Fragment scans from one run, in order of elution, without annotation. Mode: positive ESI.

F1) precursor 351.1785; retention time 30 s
mz_array = { 107.0486, 120.0807, 121.0849, 123.0836, 163.0746, 166.0858, 181.0798, 195.0984, 293.1360, 349.1608, 349.1974, 351.1783 };
intensity_array = { 4, 100, 8, 8, 4, 28, 7, 4, 7, 5, 6, 10 };

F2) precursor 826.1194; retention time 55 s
mz_array = { 146.0584, 188.0710, 189.0749, 205.0959, 206.1008, 209.0787, 253.1349, 622.0280, 623.0309, 644.0150 };
intensity_array = { 5, 31, 5, 14, 4, 4, 2, 100, 14, 4 };

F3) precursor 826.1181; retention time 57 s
mz_array = { 146.0596, 188.0711, 189.0727, 205.0983, 209.0781, 540.0005, 622.0294, 623.0345, 624.0465, 644.0297 };
intensity_array = { 4, 29, 3, 12, 3, 2, 100, 12, 2, 2 };

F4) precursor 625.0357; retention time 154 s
mz_array = { 393.9712, 455.9878, 475.9940, 477.9890, 540.0063, 558.0159, 622.0290, 623.0325 };
intensity_array = { 3, 2, 3, 4, 11, 4, 100, 18 };

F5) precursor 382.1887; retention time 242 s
mz_array = { 69.0330, 99.0465, 111.0447, 115.0770, 123.0811, 161.0626, 195.0982, 209.0826, 223.0939, 237.1090, 332.1681, 347.1681, 349.1844, 375.1996, 379.1772, 379.6805, 380.1993, 382.1884 };
intensity_array = { 4, 6, 8, 5, 10, 4, 8, 7, 11, 7, 5, 9, 8, 4, 6, 7, 4, 100 };

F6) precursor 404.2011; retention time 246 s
mz_array = { 89.0631, 95.0471, 97.0647, 121.1014, 125.0189, 137.0565, 139.0047, 153.0286, 181.0863, 183.0603, 197.0777, 249.1118, 255.1208, 347.1649, 349.1853, 391.1960, 401.6938, 404.2028 };
intensity_array = { 6, 7, 7, 7, 9, 7, 11, 6, 7, 11, 12, 7, 14, 8, 8, 8, 6, 100 };

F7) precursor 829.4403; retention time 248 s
mz_array = { 123.0841, 133.0848, 209.0821, 211.0972, 271.1151, 283.1187, 404.2014, 829.4399 };
intensity_array = { 1, 1, 1, 1, 1, 1, 1, 100 };

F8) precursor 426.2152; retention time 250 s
mz_array = { 89.0605, 99.0453, 113.0601, 139.0078, 181.0841, 195.0690, 209.0760, 223.0998, 233.0685, 237.1072, 255.1198, 267.1184, 277.0978, 375.2074, 391.2014, 401.6919, 423.7076, 426.2133 };
intensity_array = { 4, 4, 4, 4, 5, 4, 7, 6, 7, 5, 5, 5, 5, 5, 6, 4, 7, 100 };

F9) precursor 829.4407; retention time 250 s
mz_array = { 120.0823, 133.0835, 209.0796, 415.1862, 497.0008, 829.4417 };
intensity_array = { 1, 2, 2, 1, 1, 100 };

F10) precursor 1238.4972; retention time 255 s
mz_array = { 382.1722, 497.1998, 611.2428, 612.2389, 722.2700, 723.2670, 740.2840, 741.2861, 852.3027, 869.3291, 870.3301, 909.3179, 910.3286, 926.3467, 927.3512, 1045.4282, 1073.4172, 1074.4233 };
intensity_array = { 16, 26, 38, 14, 13, 17, 100, 34, 22, 35, 17, 22, 12, 52, 23, 12, 45, 23 };

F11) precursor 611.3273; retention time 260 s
mz_array = { 87.0437, 89.0603, 133.0869, 177.1120, 197.0787, 209.0795, 333.0608, 349.1807, 393.2077, 437.2311, 481.2621, 525.2824, 586.3028, 608.3156, 608.8176, 609.3216, 609.8127, 611.3259 };
intensity_array = { 1, 4, 6, 3, 1, 2, 1, 2, 3, 3, 2, 2, 2, 16, 10, 6, 1, 100 };

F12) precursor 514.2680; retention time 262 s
mz_array = { 123.0407, 133.0846, 137.0586, 139.0061, 181.0851, 209.0794, 237.1158, 239.0867, 251.0851, 253.1416, 255.1175, 267.1207, 269.1369, 277.1073, 311.0832, 479.2464, 511.2623, 514.2654 };
intensity_array = { 4, 2, 3, 5, 4, 7, 3, 2, 3, 3, 3, 5, 3, 3, 3, 3, 4, 100 };

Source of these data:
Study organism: Homo sapiens
Mass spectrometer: maXis
Preparation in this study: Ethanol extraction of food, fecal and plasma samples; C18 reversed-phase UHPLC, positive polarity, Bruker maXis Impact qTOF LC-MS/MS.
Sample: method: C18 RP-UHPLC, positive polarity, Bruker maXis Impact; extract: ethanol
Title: CIAO C18-LC-MS/MS Positive Polarity
